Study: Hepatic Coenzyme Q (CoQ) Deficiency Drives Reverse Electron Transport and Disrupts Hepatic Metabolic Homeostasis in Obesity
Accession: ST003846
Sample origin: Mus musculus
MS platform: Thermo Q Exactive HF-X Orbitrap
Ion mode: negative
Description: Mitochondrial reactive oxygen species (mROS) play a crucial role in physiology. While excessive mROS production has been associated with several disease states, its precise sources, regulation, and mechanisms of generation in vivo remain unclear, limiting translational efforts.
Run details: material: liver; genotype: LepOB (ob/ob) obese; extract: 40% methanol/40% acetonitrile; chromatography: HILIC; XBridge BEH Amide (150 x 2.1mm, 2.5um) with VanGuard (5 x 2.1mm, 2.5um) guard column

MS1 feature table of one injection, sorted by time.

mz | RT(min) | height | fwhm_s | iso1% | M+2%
393.192 | 1.28 | 6.7e4 | 10 | 23 | -
179.065 | 1.28 | 6.3e4 | 9 | - | -
299.259 | 1.28 | 4.4e4 | 7 | - | -
379.176 | 1.28 | 3.7e4 | 12 | - | -
196.025 | 1.28 | 3.5e4 | 19 | - | -
212.002 | 1.28 | 3.4e4 | 6 | - | -
219.176 | 1.28 | 2.9e4 | 25 | - | -
280.990 | 1.28 | 2.0e4 | 6 | - | -
102.064 | 1.28 | 1.7e4 | 15 | - | -
269.212 | 1.30 | 1.0e5 | 7 | - | -
233.155 | 1.30 | 5.3e4 | 23 | - | -
294.179 | 1.30 | 4.9e4 | 6 | - | -
148.904 | 1.30 | 3.3e4 | 15 | - | -
221.155 | 1.30 | 2.3e4 | 9 | - | -
229.181 | 1.32 | 1.2e5 | 7 | - | -
501.322 | 1.32 | 1.1e5 | 5 | - | -
602.346 | 1.32 | 9.8e4 | 4 | - | -
171.139 | 1.32 | 9.6e4 | 6 | - | -
311.223 | 1.32 | 9.4e4 | 6 | - | -
137.927 | 1.32 | 9.3e4 | 5 | - | -
209.118 | 1.32 | 8.6e4 | 6 | - | -
761.584 | 1.32 | 6.4e4 | 4 | - | -
269.811 | 1.32 | 5.4e4 | 7 | - | -
855.506 | 1.32 | 5.2e4 | 5 | - | -
485.327 | 1.32 | 4.4e4 | 5 | - | -
213.150 | 1.32 | 4.0e4 | 4 | - | -
96.977 | 1.32 | 3.7e4 | 6 | - | -
114.935 | 1.32 | 3.4e4 | 10 | - | -
140.925 | 1.32 | 3.1e4 | 15 | - | -
211.134 | 1.32 | 2.8e4 | 15 | - | -
185.155 | 1.32 | 2.7e4 | 10 | - | -
101.024 | 1.32 | 2.2e4 | 19 | - | -
153.092 | 1.32 | 2.2e4 | 10 | - | -
195.051 | 1.32 | 1.8e4 | 23 | - | -
187.099 | 1.32 | 1.6e4 | 22 | - | -
332.982 | 1.34 | 1.5e5 | 6 | - | -
316.042 | 1.34 | 1.4e5 | 5 | - | -
132.982 | 1.34 | 9.4e4 | 13 | - | -
143.108 | 1.34 | 8.5e4 | 25 | - | -
126.905 | 1.34 | 8.2e4 | 11 | - | -
236.971 | 1.34 | 7.4e4 | 15 | - | -
158.939 | 1.34 | 7.0e4 | 6 | - | -
515.268 | 1.34 | 6.9e4 | 5 | - | -
171.103 | 1.34 | 6.4e4 | 21 | - | -
115.040 | 1.34 | 6.2e4 | 18 | - | -
95.980 | 1.34 | 5.4e4 | 69 | - | -
112.986 | 1.34 | 4.6e4 | 15 | - | -
318.039 | 1.34 | 4.4e4 | 5 | - | -
239.997 | 1.34 | 4.1e4 | 9 | - | -
224.993 | 1.34 | 3.9e4 | 13 | - | -
202.988 | 1.34 | 3.7e4 | 17 | - | -
169.087 | 1.34 | 3.7e4 | 6 | - | -
187.134 | 1.34 | 3.3e4 | 6 | - | -
283.029 | 1.34 | 3.3e4 | 14 | - | -
145.087 | 1.34 | 3.0e4 | 14 | - | -
219.999 | 1.34 | 3.0e4 | 10 | - | -
185.118 | 1.34 | 2.9e4 | 11 | - | -
138.020 | 1.34 | 2.6e4 | 11 | - | -
183.103 | 1.34 | 2.6e4 | 19 | - | -
199.134 | 1.34 | 2.3e4 | 14 | - | -
249.808 | 1.34 | 2.2e4 | 13 | - | -
141.078 | 1.34 | 2.2e4 | 13 | - | -
87.009 | 1.34 | 2.0e4 | 23 | - | -
241.145 | 1.34 | 1.9e4 | 13 | - | -
167.071 | 1.34 | 1.9e4 | 16 | - | -
159.066 | 1.34 | 1.8e4 | 19 | - | -
140.956 | 1.34 | 1.8e4 | 36 | - | -
127.040 | 1.34 | 1.5e4 | 16 | - | -
141.092 | 1.34 | 1.5e4 | 18 | - | -
127.077 | 1.34 | 1.5e4 | 21 | - | -
137.061 | 1.34 | 1.5e4 | 20 | - | -
456.995 | 1.36 | 1.4e5 | 11 | - | -
381.009 | 1.36 | 1.2e5 | 17 | - | -
256.996 | 1.36 | 1.2e5 | 26 | - | -
202.026 | 1.36 | 1.1e5 | 11 | 12 | -
154.948 | 1.36 | 1.0e5 | 34 | - | -
179.038 | 1.36 | 9.1e4 | 18 | - | -
181.915 | 1.36 | 8.6e4 | 22 | - | -
224.804 | 1.36 | 7.8e4 | 22 | - | -
196.994 | 1.36 | 6.7e4 | 14 | - | -
414.985 | 1.36 | 5.8e4 | 10 | - | -
359.015 | 1.36 | 5.5e4 | 10 | - | -
117.929 | 1.36 | 4.4e4 | 6 | - | -
157.087 | 1.36 | 4.3e4 | 18 | - | -
75.009 | 1.36 | 4.3e4 | 18 | - | -
532.981 | 1.36 | 4.0e4 | 9 | - | -
173.958 | 1.36 | 3.9e4 | 21 | - | -
96.977 | 1.36 | 3.8e4 | 6 | - | -
84.009 | 1.36 | 3.0e4 | 19 | - | -
96.970 | 1.36 | 2.7e4 | 7 | - | -
248.848 | 1.36 | 2.5e4 | 29 | - | -
139.915 | 1.36 | 2.5e4 | 11 | - | -
253.144 | 1.36 | 2.2e4 | 11 | - | -
141.109 | 1.36 | 2.2e4 | 15 | - | -
136.991 | 1.36 | 2.1e4 | 14 | - | -
120.017 | 1.36 | 1.7e4 | 49 | - | -
158.909 | 1.38 | 8.7e4 | 13 | - | -
161.885 | 1.38 | 5.6e4 | 40 | - | -
232.979 | 1.38 | 3.9e4 | 19 | - | -
141.047 | 1.38 | 3.8e4 | 22 | - | -
156.874 | 1.38 | 3.2e4 | 10 | - | -
161.865 | 1.38 | 3.0e4 | 14 | - | -
166.984 | 1.38 | 2.7e4 | 9 | - | -
117.056 | 1.38 | 2.6e4 | 21 | - | -
156.001 | 1.38 | 2.5e4 | 24 | - | -
134.894 | 1.38 | 2.5e4 | 4 | - | -
171.066 | 1.38 | 2.4e4 | 13 | - | -
180.918 | 1.38 | 1.9e4 | 12 | - | -
134.779 | 1.38 | 1.8e4 | 14 | - | -
155.839 | 1.38 | 1.6e4 | 13 | - | -
134.951 | 1.38 | 1.5e4 | 20 | - | -
246.992 | 1.38 | 1.3e4 | 14 | - | -
248.803 | 1.40 | 6.9e4 | 22 | - | -
156.878 | 1.40 | 5.5e4 | 14 | - | -
239.970 | 1.40 | 4.9e4 | 14 | - | -
267.813 | 1.40 | 4.7e4 | 11 | - | -
114.936 | 1.40 | 2.9e4 | 10 | - | -
155.910 | 1.40 | 2.1e4 | 14 | - | -
94.975 | 1.40 | 2.0e4 | 29 | - | -
163.882 | 1.40 | 1.8e4 | 48 | - | -
129.056 | 1.42 | 7.9e4 | 18 | - | -
221.038 | 1.42 | 7.2e4 | 12 | - | -
103.040 | 1.42 | 6.6e4 | 23 | - | -
115.921 | 1.42 | 6.5e4 | 17 | - | -
216.946 | 1.42 | 3.9e4 | 14 | - | -
217.063 | 1.42 | 3.2e4 | 11 | - | -
100.905 | 1.42 | 1.6e4 | 9 | - | -
165.019 | 1.42 | 1.6e4 | 11 | - | -
86.000 | 1.42 | 1.4e4 | 11 | - | -
140.987 | 1.44 | 3.4e4 | 13 | - | -
205.036 | 1.44 | 3.3e4 | 13 | - | -
143.071 | 1.44 | 3.0e4 | 25 | - | -
130.944 | 1.44 | 2.5e4 | 14 | - | -
223.035 | 1.44 | 2.2e4 | 13 | - | -
121.913 | 1.44 | 2.0e4 | 15 | - | -
134.838 | 1.44 | 2.0e4 | 10 | - | -
132.840 | 1.44 | 2.0e4 | 9 | - | -
146.998 | 1.44 | 1.3e4 | 10 | - | -
124.991 | 1.47 | 3.6e4 | 14 | - | -
398.101 | 1.47 | 2.7e4 | 15 | - | -
156.874 | 1.47 | 2.6e4 | 7 | - | -
412.117 | 1.47 | 2.3e4 | 10 | - | -
706.637 | 1.47 | 2.2e4 | 15 | - | -
80.965 | 1.47 | 1.5e4 | 11 | - | -
113.023 | 1.47 | 1.4e4 | 20 | - | -
132.952 | 1.47 | 1.4e4 | 20 | - | -
361.202 | 1.47 | 1.3e4 | 8 | - | -
189.008 | 1.49 | 6.5e4 | 15 | - | -
140.986 | 1.49 | 3.3e4 | 23 | - | -
432.886 | 1.49 | 1.3e4 | 5 | - | -
114.921 | 1.51 | 1.2e5 | 30 | - | -
114.920 | 1.51 | 9.1e4 | 30 | - | -
160.908 | 1.51 | 8.7e4 | 30 | - | -
253.773 | 1.51 | 2.4e4 | 20 | - | -
138.965 | 1.53 | 4.8e4 | 32 | - | -
116.918 | 1.53 | 4.0e4 | 32 | - | -
92.977 | 1.59 | 3.9e4 | 51 | - | -
203.820 | 1.59 | 3.4e4 | 17 | - | -
255.771 | 1.59 | 2.9e4 | 20 | - | -
223.020 | 1.61 | 1.4e5 | 32 | - | -
201.822 | 1.61 | 1.3e5 | 16 | - | -
268.851 | 1.61 | 6.2e4 | 25 | - | -
272.848 | 1.61 | 1.5e4 | 11 | - | -
264.161 | 1.61 | 1.3e4 | 17 | - | -
199.824 | 1.64 | 9.1e4 | 16 | - | -
270.850 | 1.64 | 5.7e4 | 24 | - | -
202.860 | 1.66 | 1.1e5 | 19 | - | -
200.862 | 1.68 | 7.0e4 | 21 | - | -
159.887 | 1.71 | 1.3e5 | 31 | - | -
136.967 | 1.71 | 1.1e5 | 57 | - | -
163.088 | 1.71 | 2.7e4 | 17 | - | -
141.048 | 1.71 | 2.7e4 | 8 | - | -
216.924 | 1.71 | 2.3e4 | 25 | - | -
100.905 | 1.71 | 1.8e4 | 21 | - | -
166.908 | 1.71 | 1.3e4 | 21 | - | -
118.897 | 1.71 | 1.2e4 | 12 | - | -
183.898 | 1.71 | 1.2e4 | 19 | - | -
352.213 | 1.73 | 2.1e4 | 29 | - | -
418.326 | 1.73 | 1.6e4 | 29 | - | -
187.101 | 1.73 | 1.4e4 | 64 | - | -
312.731 | 1.73 | 1.2e4 | 16 | - | -
161.884 | 1.75 | 2.4e4 | 50 | - | -
206.943 | 1.75 | 1.5e4 | 34 | - | -
926.613 | 1.75 | 1.2e4 | 26 | - | -
123.057 | 1.77 | 7.5e4 | 19 | - | -
273.886 | 1.77 | 3.3e4 | 21 | - | -
168.030 | 1.77 | 1.6e4 | 16 | - | -
123.020 | 1.77 | 1.4e4 | 45 | - | -
221.105 | 1.77 | 1.4e4 | 23 | - | -
149.109 | 1.79 | 1.3e5 | 11 | 9 | -
233.030 | 1.79 | 7.6e4 | 16 | - | -
176.984 | 1.79 | 6.2e4 | 11 | - | -
181.010 | 1.79 | 6.1e4 | 21 | - | -
135.093 | 1.79 | 4.1e4 | 13 | - | -
246.981 | 1.79 | 3.8e4 | 16 | - | -
269.249 | 1.79 | 2.7e4 | 8 | - | -
196.025 | 1.79 | 2.6e4 | 16 | - | -
204.971 | 1.79 | 2.4e4 | 20 | - | -
81.046 | 1.79 | 2.0e4 | 12 | - | -
205.160 | 1.79 | 1.8e4 | 32 | - | -
